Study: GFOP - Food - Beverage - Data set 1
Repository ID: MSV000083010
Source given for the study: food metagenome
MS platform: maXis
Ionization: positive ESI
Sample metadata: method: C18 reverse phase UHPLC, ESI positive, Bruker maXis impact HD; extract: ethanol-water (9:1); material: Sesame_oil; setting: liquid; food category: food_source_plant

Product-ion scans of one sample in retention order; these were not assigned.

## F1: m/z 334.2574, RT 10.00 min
# low
112.020,140.058,152.053,196.113,236.149
# mid
126.040
# high
334.256

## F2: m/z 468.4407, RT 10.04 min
# low
109.104,138.127,159.094,466.325
# mid
184.172,188.092,422.441,423.443,451.436
# high
187.088,450.433

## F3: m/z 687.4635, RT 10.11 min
# low
303.234,337.274,339.291,351.157,351.197,352.197,359.258,407.222,408.227,545.345,577.354,638.480,640.394,641.506,642.513,670.455,671.445,671.478,684.471,685.465
# mid
640.500,669.452
# high
639.495,687.463

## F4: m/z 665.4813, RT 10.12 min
# low
95.087,99.082,111.027,133.104,135.117,139.113,141.075,149.133,155.089,223.117,237.132,259.204,261.221,278.220,295.191,330.218,386.242,403.252,599.506,600.507,649.476,663.469
# mid
167.090,181.106,277.218,294.200,312.208,313.206,329.216,338.276,385.242,647.469,648.478
# high
293.195,311.204,337.274

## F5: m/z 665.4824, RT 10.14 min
# low
109.101,111.027,121.100,147.116,155.090,169.105,223.117,237.132,259.206,275.182,278.217,295.207,314.224,331.231,338.278,339.287,386.245,387.254,403.249,599.505,600.514,648.478,649.482,663.469
# mid
167.090,181.106,277.215,294.197,312.209,313.219,329.215,385.241,647.472
# high
293.195,311.205,337.275

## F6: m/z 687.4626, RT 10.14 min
# low
337.274,351.201,352.202,353.214,359.255,405.223,407.223,563.345,638.483,641.499,669.452,670.457,671.462,672.473,684.490,685.470
# mid
640.500
# high
639.497,687.464

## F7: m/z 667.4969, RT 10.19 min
# low
95.088,109.103,111.028,115.058,123.118,149.136,157.104,181.106,225.130,277.218,279.233,285.226,294.199,296.214,312.209,315.221,329.216,332.234,333.205,338.278,385.243,388.264,405.269,647.471,648.474,650.491,667.494
# mid
293.197,295.210,311.205,314.224,331.231,337.275,387.257,649.485
# high
313.221

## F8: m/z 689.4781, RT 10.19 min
# low
295.207,335.212,337.271,351.194,353.213,354.217,355.223,409.244,410.243,557.224,593.240,628.467,641.503,642.504,669.453,670.462,671.463,672.404,672.470,673.478,686.471,687.589
# mid
639.496,640.500
# high
687.464,689.478

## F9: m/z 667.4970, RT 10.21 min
# low
81.072,95.087,109.102,123.119,129.073,133.104,149.132,171.119,181.107,211.118,261.224,277.219,279.229,285.228,293.196,296.211,312.209,315.220,332.235,338.278,385.240,388.262,405.269,406.273,647.468,650.488,651.490,667.497
# mid
295.209,311.205,314.223,331.229,337.274,387.259,649.486
# high
313.220

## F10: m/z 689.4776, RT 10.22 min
# low
95.086,335.202,337.276,351.199,354.218,359.250,369.240,409.240,411.243,629.471,639.381,641.500,642.499,669.449,670.448,672.476,673.464,686.433,686.505,687.373
# mid
353.214,639.496,640.503,671.468,687.466
# high
689.479

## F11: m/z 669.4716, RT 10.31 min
# low
95.090,133.099,135.119,165.127,261.223,263.240,277.218,293.191,295.207,312.206,334.209,338.282,385.240,387.252,389.230,391.247,499.375,615.487,622.022,635.527,649.482,650.492,653.475
# mid
311.206,313.219,331.188,333.204,335.221,337.275,339.286,355.285,584.399,617.515
# high
583.398,667.454,669.470

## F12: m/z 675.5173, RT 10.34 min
# low
95.085,100.113,109.104,123.118,142.124,177.127,335.220,336.224,391.245,395.279,418.270,419.275,431.280,432.277,502.366,503.369,532.368,533.374,543.393,545.384,572.416,575.508,586.402,614.479,630.510,631.499,655.477
# mid
337.274,583.402,585.400,613.481,654.481
# high
584.399,672.488,673.503,675.516

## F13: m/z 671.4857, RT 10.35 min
# low
209.118,211.058,223.129,247.133,303.160,307.149,321.168,340.295,389.229,391.249,419.279,501.354,555.401,571.398,575.504,669.397
# mid
311.203,312.208,335.220,337.273,339.290,418.268,431.278,502.362,531.364,532.367,585.400,613.479,653.474,654.478,655.489,668.462,669.469
# high
583.396,584.401,671.488

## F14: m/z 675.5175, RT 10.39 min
# low
184.072,261.218,265.256,313.274,335.221,336.227,337.235,338.238,339.288,391.245,393.264,394.264,395.276,532.365,533.358,544.377,575.494,613.488,654.463,672.487
# high
673.501,675.518

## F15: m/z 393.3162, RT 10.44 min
# low
109.102,145.100,183.112,209.135,214.138,215.148,254.161,270.190,390.370
# mid
157.100,224.156,241.157,253.159,267.175,269.188,391.378,391.403
# high
268.183,393.317

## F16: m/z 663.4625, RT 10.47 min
# low
107.088,109.102,111.028,127.058,135.118,161.100,181.102,237.135,259.206,294.202,295.214,337.271,351.197,363.169,386.239,403.255,419.238,601.519,617.505,622.026,645.457,646.468,647.474,661.477
# mid
167.089,277.218,312.206,329.218,339.291,385.243,616.503,649.486
# high
293.194,311.204,615.498,663.462

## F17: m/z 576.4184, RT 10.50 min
# low
95.088,105.071,119.088,121.101,123.118,135.117,137.100,147.118,149.135,263.236,279.232,282.281,295.230,308.114,317.209,324.293,421.238,476.298,520.351,573.229,573.450,574.378,574.421,574.485
# mid
251.049,277.217,307.111,420.243,475.299
# high
363.173,364.176,419.235

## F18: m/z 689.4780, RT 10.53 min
# low
179.148,293.188,303.229,311.204,313.276,314.223,315.216,331.228,337.286,339.291,351.199,387.259,407.238,409.249,565.350,625.484,626.479,643.512,644.512,671.472,672.469,673.485,674.494,686.461,686.501,687.521
# mid
313.221
# high
641.512,642.514,689.478

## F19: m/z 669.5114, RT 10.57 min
# low
109.103,121.101,123.116,157.106,181.105,225.130,261.222,277.216,279.233,285.227,296.211,312.208,315.220,329.216,332.238,337.276,340.294,385.242,388.262,389.260,405.267,601.518,649.485,652.506,666.480,667.481,669.510
# mid
293.194,295.209,311.204,314.223,331.232,339.290,387.256,651.500
# high
313.220

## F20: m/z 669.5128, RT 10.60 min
# low
87.028,95.087,115.058,123.118,129.075,149.135,211.117,229.128,261.222,277.216,279.234,285.226,293.195,296.214,311.205,312.209,315.219,332.234,333.200,337.274,340.294,385.244,388.258,405.267,406.274,517.433,652.507,653.508,669.504
# mid
295.209,314.223,331.232,339.291,387.258,651.502
# high
313.221

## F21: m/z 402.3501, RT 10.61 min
# low
83.088,97.103,107.051,108.058,109.065,121.065,123.040,124.053,139.071,149.061,149.097,151.076,159.081,164.083,177.053,191.108,192.113,193.114,206.129,359.293,400.361
# mid
150.068,163.075,178.096
# high
136.054,137.061,138.068,177.092,402.351

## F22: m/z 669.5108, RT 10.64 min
# low
87.026,95.087,109.103,123.119,133.104,135.117,155.091,171.123,195.123,211.117,277.215,279.230,285.229,293.192,294.197,295.209,315.219,331.230,332.236,333.208,337.274,340.293,385.245,388.260,389.256,405.270,585.417,622.026,649.480,652.507
# mid
311.204,314.223,339.289,387.258,651.498
# high
313.220

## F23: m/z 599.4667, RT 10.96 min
# low
319.306,321.303,337.321,430.383,596.392,597.507
# mid
165.093,318.211,320.295,321.242,597.447
# high
317.210,599.463

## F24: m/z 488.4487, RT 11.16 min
# low
202.090,206.090,430.377,443.434,444.437,469.366,472.431,485.384,486.388,486.441
# mid
205.087
# high
471.432,488.447

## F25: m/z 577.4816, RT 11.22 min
# low
165.092,173.135,321.244,556.473,557.473
# mid
574.485
# high
575.467,577.480

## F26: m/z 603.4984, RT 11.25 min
# low
147.094,149.133,321.240,322.230,325.219,600.453
# mid
601.479
# high
603.496

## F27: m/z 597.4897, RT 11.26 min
# high
151.084,165.092,235.218,247.245,265.253,343.209,517.465,518.476,594.411,594.473,595.374,595.453,597.484

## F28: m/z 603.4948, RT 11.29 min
# low
81.072,95.084,97.100,119.088,165.088,245.225,322.230,343.214,348.282
# mid
121.105,135.120,147.119,149.135,317.207,321.229,600.467
# high
601.481,603.498

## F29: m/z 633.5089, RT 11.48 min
# low
306.277,337.276,630.520,631.481
# high
633.506

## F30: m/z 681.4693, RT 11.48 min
# low
678.421
# mid
615.484
# high
613.482,614.486

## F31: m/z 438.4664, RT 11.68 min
# low
396.432
# high
438.468

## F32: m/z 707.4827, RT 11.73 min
# low
90.979,495.277,552.325,608.400,664.458,705.532
# mid
204.086,551.329,607.392,641.500,663.452
# high
639.497,640.502

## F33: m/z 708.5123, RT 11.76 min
# low
204.088,363.171,440.207,497.273,498.272,553.335,607.259,608.298,609.400,610.399,640.494,641.508,664.378,666.465,705.476,706.141,708.506
# mid
439.208,496.271,552.334,639.497,665.463
# high
495.268,551.330,607.391,608.395,663.453,664.457

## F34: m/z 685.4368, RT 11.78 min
# high
685.437

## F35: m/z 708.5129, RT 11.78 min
# low
383.140,440.206,497.272,553.337,609.401,610.402,639.494,640.501,666.468,708.511
# mid
439.205,496.270,552.333,665.462
# high
495.268,551.329,607.392,608.395,663.454,664.457

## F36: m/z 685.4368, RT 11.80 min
# high
685.437

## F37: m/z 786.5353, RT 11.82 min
# low
122.097,126.067,126.089,127.089,129.103,439.206,496.273,552.334,553.338,609.394,664.461,665.458
# mid
123.093,125.084,495.269,551.332,607.391,608.396,663.455
# high
124.088

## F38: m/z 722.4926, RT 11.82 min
# low
439.202,496.270,552.334,553.339,608.396,664.458,665.459,687.446,703.444
# mid
495.268,551.330,607.393,663.453,686.440
# high
685.436

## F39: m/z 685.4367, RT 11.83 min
# high
685.437

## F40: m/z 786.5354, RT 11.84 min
# low
122.099,126.077,126.100,127.091,129.099,184.077,439.212,495.266,496.287,552.292,552.335,553.320,608.402,664.453,783.561,784.663
# mid
123.093,125.083,551.327,607.395,663.453
# high
124.088
